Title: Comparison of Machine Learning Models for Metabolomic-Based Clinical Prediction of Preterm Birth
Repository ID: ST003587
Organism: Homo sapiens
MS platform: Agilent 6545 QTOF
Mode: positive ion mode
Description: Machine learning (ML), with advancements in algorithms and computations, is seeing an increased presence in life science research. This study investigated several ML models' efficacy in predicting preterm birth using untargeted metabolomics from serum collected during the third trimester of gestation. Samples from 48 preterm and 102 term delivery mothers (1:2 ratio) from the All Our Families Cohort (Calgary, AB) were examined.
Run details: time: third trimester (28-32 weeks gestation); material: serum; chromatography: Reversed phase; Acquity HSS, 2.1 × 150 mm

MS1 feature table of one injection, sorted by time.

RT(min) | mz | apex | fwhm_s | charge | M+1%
3.04 | 195.063 | 1.2e3 | 9 | - | -
3.04 | 165.052 | 1.1e3 | 9 | - | -
3.04 | 101.007 | 1.0e3 | 4 | - | -
3.04 | 249.064 | 1.0e3 | 5 | - | -
3.04 | 247.012 | 8.9e2 | 4 | - | -
3.05 | 289.124 | 1.3e3 | 6 | - | -
3.05 | 214.143 | 1.2e3 | 4 | - | -
3.05 | 245.099 | 3.3e3 | 12 | 1 | 11
3.05 | 211.143 | 2.4e3 | 5 | - | -
3.06 | 173.079 | 2.6e3 | 3 | - | -
3.06 | 218.137 | 2.0e3 | 4 | - | -
3.06 | 192.062 | 1.7e3 | 6 | - | -
3.06 | 257.148 | 1.1e3 | 5 | - | -
3.06 | 291.131 | 1.0e3 | 7 | - | -
3.06 | 110.059 | 9.3e2 | 5 | - | -
3.07 | 231.120 | 3.5e3 | 3 | 1 | 9
3.07 | 204.158 | 9.4e2 | 4 | - | -
3.07 | 111.043 | 6.8e2 | 5 | - | -
3.08 | 238.107 | 3.0e3 | 4 | - | -
3.08 | 248.148 | 2.1e3 | 4 | - | -
3.08 | 167.067 | 1.9e3 | 6 | - | -
3.08 | 207.023 | 1.9e3 | 7 | - | -
3.09 | 170.081 | 2.0e3 | 5 | - | -
3.09 | 254.099 | 8.4e2 | 5 | - | -
3.09 | 395.177 | 6.9e2 | 8 | - | -
3.09 | 168.064 | 4.5e3 | 5 | - | -
3.09 | 257.098 | 2.8e3 | 5 | - | -
3.09 | 387.087 | 2.2e3 | 3 | 1 | 16
3.09 | 176.073 | 2.0e3 | 5 | - | -
3.09 | 225.035 | 2.0e3 | 3 | - | -
3.09 | 265.023 | 2.0e3 | 4 | - | -
3.09 | 232.154 | 1.9e3 | 9 | 1 | 19
3.09 | 212.092 | 1.6e3 | 13 | - | -
3.09 | 193.045 | 1.6e3 | 4 | - | -
3.09 | 373.107 | 1.4e3 | 3 | - | -
3.09 | 95.085 | 7.8e2 | 4 | - | -
3.09 | 233.069 | 6.9e2 | 4 | - | -
3.10 | 140.068 | 4.0e3 | 7 | - | -
3.10 | 110.013 | 3.5e3 | 4 | - | -
3.10 | 225.073 | 3.2e3 | 4 | 1 | 13
3.10 | 288.030 | 3.2e3 | 3 | - | -
3.10 | 230.039 | 2.6e3 | 2 | - | -
3.10 | 410.103 | 2.2e3 | 2 | 1 | 18
3.10 | 339.027 | 2.1e3 | 3 | - | -
3.10 | 451.104 | 2.0e3 | 3 | 1 | 17
3.10 | 279.130 | 1.9e3 | 5 | 1 | 17
3.10 | 215.088 | 1.8e3 | 6 | - | -
3.10 | 107.966 | 1.7e3 | 3 | - | -
3.10 | 261.012 | 1.6e3 | 3 | - | -
3.10 | 203.053 | 1.3e3 | 3 | - | -
3.10 | 343.097 | 1.2e3 | 3 | - | -
3.10 | 293.146 | 1.2e3 | 3 | - | -
3.10 | 163.034 | 1.1e3 | 3 | - | -
3.10 | 138.513 | 9.5e2 | 4 | - | -
3.10 | 90.976 | 8.1e2 | 4 | - | -
3.10 | 170.118 | 7.5e2 | 3 | - | -
3.10 | 131.028 | 7.1e2 | 3 | - | -
3.10 | 351.151 | 7.0e2 | 5 | - | -
3.10 | 130.526 | 5.7e3 | 4 | - | -
3.10 | 190.047 | 2.8e3 | 4 | - | -
3.10 | 156.037 | 2.1e3 | 4 | - | -
3.10 | 200.045 | 2.0e3 | 3 | - | -
3.10 | 247.128 | 1.8e3 | 4 | - | -
3.10 | 337.172 | 1.6e3 | 5 | - | -
3.10 | 203.028 | 1.4e3 | 4 | - | -
3.10 | 383.092 | 1.2e3 | 3 | - | -
3.10 | 387.123 | 1.2e3 | 2 | - | -
3.10 | 208.058 | 7.9e2 | 4 | - | -
3.10 | 207.060 | 7.8e2 | 3 | - | -
3.10 | 253.066 | 7.1e2 | 5 | - | -
3.11 | 239.088 | 3.5e3 | 3 | 1 | 13
3.11 | 159.026 | 8.6e2 | 4 | - | -
3.11 | 211.057 | 8.1e2 | 8 | - | -
3.11 | 301.125 | 5.4e3 | 4 | 1 | 15
3.12 | 229.068 | 3.8e3 | 5 | 1 | 12
3.12 | 303.139 | 7.2e2 | 4 | - | -
3.12 | 357.076 | 1.2e3 | 5 | - | -
3.12 | 184.094 | 1.1e3 | 6 | - | -
3.12 | 144.102 | 8.3e2 | 6 | - | -
3.13 | 201.109 | 2.2e3 | 4 | - | -
3.15 | 194.079 | 2.6e3 | 5 | - | -
3.15 | 231.170 | 2.3e3 | 4 | - | -
3.15 | 172.133 | 3.4e3 | 4 | - | -
3.15 | 319.161 | 2.5e3 | 16 | 1 | 22
3.15 | 251.053 | 6.8e2 | 6 | - | -
3.16 | 224.089 | 2.2e3 | 8 | - | -
3.16 | 280.078 | 1.4e3 | 5 | - | -
3.16 | 200.127 | 9.9e2 | 3 | - | -
3.16 | 133.051 | 9.7e2 | 3 | - | -
3.16 | 87.028 | 1.7e3 | 5 | - | -
3.16 | 319.135 | 1.4e3 | 5 | - | -
3.16 | 236.044 | 8.4e2 | 4 | - | -
3.17 | 107.541 | 1.9e3 | 5 | - | -
3.17 | 471.229 | 1.6e3 | 4 | 1 | 23
3.17 | 277.123 | 7.3e2 | 11 | - | -
3.17 | 204.159 | 1.9e3 | 4 | - | -
3.17 | 224.128 | 8.1e2 | 5 | - | -
3.17 | 97.065 | 7.2e2 | 4 | - | -
3.17 | 124.075 | 6.8e2 | 9 | - | -
3.18 | 225.117 | 1.5e3 | 2 | - | -
